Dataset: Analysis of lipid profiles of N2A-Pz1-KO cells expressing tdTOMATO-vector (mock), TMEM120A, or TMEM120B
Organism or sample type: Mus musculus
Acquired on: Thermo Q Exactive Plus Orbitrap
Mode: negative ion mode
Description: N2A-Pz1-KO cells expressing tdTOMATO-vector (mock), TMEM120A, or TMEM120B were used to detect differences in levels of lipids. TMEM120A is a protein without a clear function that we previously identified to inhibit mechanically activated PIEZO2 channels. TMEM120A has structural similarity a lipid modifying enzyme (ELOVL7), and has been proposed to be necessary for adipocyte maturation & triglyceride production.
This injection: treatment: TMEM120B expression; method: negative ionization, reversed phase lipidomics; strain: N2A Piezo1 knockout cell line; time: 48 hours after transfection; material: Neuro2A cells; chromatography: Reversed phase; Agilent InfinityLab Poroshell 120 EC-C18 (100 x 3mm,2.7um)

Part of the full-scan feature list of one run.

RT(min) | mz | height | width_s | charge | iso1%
8.85 | 528.285 | 1.1e5 | 16 | - | -
8.85 | 308.198 | 9.9e4 | 10 | - | -
8.85 | 485.278 | 6.0e4 | 7 | - | -
8.85 | 382.235 | 5.9e4 | 4 | - | -
8.86 | 1090.625 | 1.0e5 | 8 | 1 | 78
8.87 | 475.266 | 3.3e5 | 16 | 1 | 17
8.87 | 426.189 | 6.4e4 | 20 | - | -
8.87 | 708.273 | 5.9e4 | 12 | - | -
8.88 | 307.195 | 3.9e5 | 12 | - | -
8.88 | 1015.603 | 6.9e4 | 10 | 1 | 69
8.88 | 1048.576 | 5.9e4 | 11 | - | -
8.88 | 369.151 | 5.8e4 | 21 | - | -
8.88 | 605.352 | 5.6e4 | 21 | - | -
8.88 | 381.231 | 2.9e5 | 11 | - | -
8.88 | 221.155 | 2.3e5 | 13 | - | -
8.88 | 943.583 | 1.9e5 | 7 | 1 | 46
8.88 | 309.145 | 1.3e5 | 16 | - | -
8.88 | 469.284 | 1.1e5 | 10 | - | -
8.88 | 555.294 | 6.7e4 | 5 | - | -
8.88 | 233.045 | 6.2e4 | 15 | - | -
8.88 | 525.291 | 6.0e4 | 9 | - | -
8.88 | 613.383 | 5.4e4 | 13 | - | -
8.88 | 233.030 | 5.4e4 | 20 | - | -
8.89 | 341.206 | 7.7e4 | 9 | - | -
8.89 | 973.557 | 5.1e4 | 5 | - | -
8.90 | 513.310 | 6.7e4 | 8 | - | -
8.91 | 614.269 | 2.3e5 | 13 | 1 | 32
8.91 | 425.257 | 1.9e5 | 12 | 1 | 21
8.91 | 234.026 | 1.2e5 | 36 | - | -
8.91 | 901.535 | 9.5e4 | 9 | 1 | 52
8.91 | 278.148 | 8.2e4 | 7 | - | -
8.91 | 556.265 | 7.0e4 | 12 | 1 | 42
8.91 | 383.169 | 6.6e4 | 11 | - | -
8.91 | 210.986 | 6.5e4 | 19 | - | -
8.91 | 204.942 | 6.2e4 | 13 | - | -
8.92 | 512.335 | 3.0e5 | 10 | 1 | 36
8.92 | 421.203 | 8.8e4 | 15 | - | -
8.92 | 594.281 | 7.3e4 | 15 | - | -
8.92 | 453.271 | 6.8e4 | 15 | - | -
8.92 | 529.327 | 6.2e4 | 10 | - | -
8.93 | 626.268 | 1.8e5 | 12 | 1 | 35
8.93 | 301.238 | 6.4e4 | 5 | - | -
8.93 | 382.172 | 4.9e4 | 5 | - | -
8.94 | 628.383 | 1.0e5 | 9 | 1 | 34
8.94 | 261.024 | 7.5e4 | 11 | - | -
8.94 | 331.204 | 5.1e4 | 5 | - | -
8.94 | 483.251 | 1.9e5 | 15 | 1 | 31
8.95 | 536.299 | 1.2e5 | 12 | 1 | 29
8.97 | 557.309 | 3.2e5 | 11 | - | -
8.98 | 516.332 | 3.9e5 | 11 | 1 | 32
8.98 | 533.268 | 2.2e5 | 13 | - | -
8.98 | 622.334 | 1.3e5 | 8 | - | -
8.99 | 458.348 | 1.9e5 | 10 | 1 | 33
8.99 | 586.372 | 1.8e5 | 9 | 1 | 30
8.99 | 346.144 | 1.1e5 | 13 | - | -
8.99 | 533.288 | 6.3e4 | 16 | - | -
9.00 | 591.291 | 2.0e5 | 11 | - | -
9.00 | 696.273 | 9.6e4 | 11 | - | -
9.00 | 673.296 | 7.2e4 | 8 | 1 | 22
9.00 | 388.252 | 6.1e4 | 12 | 1 | 31
9.00 | 243.196 | 1.8e5 | 23 | 1 | 20
9.00 | 404.338 | 7.3e4 | 11 | - | -
9.00 | 311.223 | 7.1e4 | 10 | - | -
9.00 | 209.990 | 5.8e4 | 10 | - | -
9.01 | 647.320 | 2.8e5 | 11 | 1 | 34
9.01 | 313.238 | 1.0e5 | 16 | - | -
9.01 | 235.022 | 9.4e4 | 18 | - | -
9.01 | 491.239 | 9.3e4 | 11 | - | -
9.01 | 558.312 | 8.5e4 | 9 | - | -
9.01 | 969.599 | 5.4e4 | 10 | - | -
9.02 | 592.295 | 6.1e4 | 12 | - | -
9.03 | 482.288 | 1.6e5 | 10 | - | -
9.03 | 423.251 | 1.5e5 | 10 | 1 | 35
9.04 | 307.195 | 1.6e5 | 3 | - | -
9.04 | 927.550 | 6.3e4 | 6 | - | -
9.04 | 418.214 | 5.6e4 | 10 | - | -
9.04 | 296.008 | 5.4e4 | 30 | - | -
9.04 | 512.297 | 5.0e4 | 10 | - | -
9.05 | 573.303 | 1.8e5 | 12 | 1 | 20
9.05 | 482.254 | 7.2e4 | 6 | - | -
9.05 | 596.299 | 5.2e4 | 9 | - | -
9.06 | 951.552 | 9.7e4 | 5 | - | -
9.06 | 303.179 | 6.3e4 | 11 | - | -
9.07 | 283.228 | 1.3e5 | 22 | - | -
9.07 | 993.598 | 6.6e4 | 8 | 1 | 46
9.07 | 391.225 | 5.9e4 | 6 | - | -
9.07 | 585.304 | 1.2e5 | 10 | - | -
9.08 | 438.262 | 1.2e5 | 10 | - | -
9.08 | 305.195 | 1.1e5 | 12 | - | -
9.08 | 281.173 | 7.0e4 | 10 | - | -
9.08 | 661.352 | 6.4e4 | 10 | - | -
9.08 | 588.330 | 6.2e4 | 9 | - | -
9.08 | 321.243 | 6.1e4 | 12 | - | -
9.08 | 952.555 | 5.8e4 | 4 | - | -
9.08 | 635.320 | 5.8e4 | 8 | - | -
9.09 | 417.210 | 1.6e5 | 18 | - | -
9.09 | 200.174 | 1.1e5 | 11 | - | -
9.09 | 504.309 | 5.6e4 | 18 | - | -
9.10 | 227.054 | 3.1e5 | 20 | - | -
9.11 | 564.330 | 7.2e4 | 9 | - | -
